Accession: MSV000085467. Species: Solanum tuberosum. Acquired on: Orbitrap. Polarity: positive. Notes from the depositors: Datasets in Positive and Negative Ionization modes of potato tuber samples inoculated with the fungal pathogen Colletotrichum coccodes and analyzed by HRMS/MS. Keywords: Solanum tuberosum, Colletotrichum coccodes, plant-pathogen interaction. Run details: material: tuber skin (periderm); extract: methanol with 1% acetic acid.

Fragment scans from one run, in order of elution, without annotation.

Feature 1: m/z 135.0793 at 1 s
strong (>30%): 135.0792 94.0531 93.0453
medium (5-30%): 84.0325

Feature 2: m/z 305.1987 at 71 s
strong (>30%): 305.1986
medium (5-30%): 232.1335 214.1238 176.0731 160.0766 91.9680 72.0817 70.0660

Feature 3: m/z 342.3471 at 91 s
strong (>30%): 342.3471 100.1124
medium (5-30%): 207.0648 175.0389 147.0437 119.0492
weak (<5%): 126.1276

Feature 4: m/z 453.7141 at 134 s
strong (>30%): 399.3437 398.3399
medium (5-30%): 314.0045 271.9987 217.9868 199.9765 187.9770 162.9689 144.9578 98.0966

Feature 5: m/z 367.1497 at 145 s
strong (>30%): 367.1495
medium (5-30%): 100.1124 91.9681

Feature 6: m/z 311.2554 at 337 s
strong (>30%): 311.2554
medium (5-30%): 303.7544 91.9688 91.9627 51.9229

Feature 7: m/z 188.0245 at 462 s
strong (>30%): 165.0085 106.0530
medium (5-30%): 147.0792 147.0666 146.9978 123.9820 123.9648 121.9665 107.0607 65.0269

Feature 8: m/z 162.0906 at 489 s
strong (>30%): 121.0642 80.0377
medium (5-30%): 162.0880 122.0676 120.0561
weak (<5%): 139.0748

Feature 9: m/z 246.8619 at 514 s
strong (>30%): 226.8936 219.0905
medium (5-30%): 208.8829 190.0634 180.8876 145.0060
weak (<5%): 226.9143 223.9192 183.9247

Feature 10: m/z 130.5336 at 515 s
strong (>30%): 87.0047
medium (5-30%): 125.9613 113.9641 96.0099
weak (<5%): 77.9994 71.9302
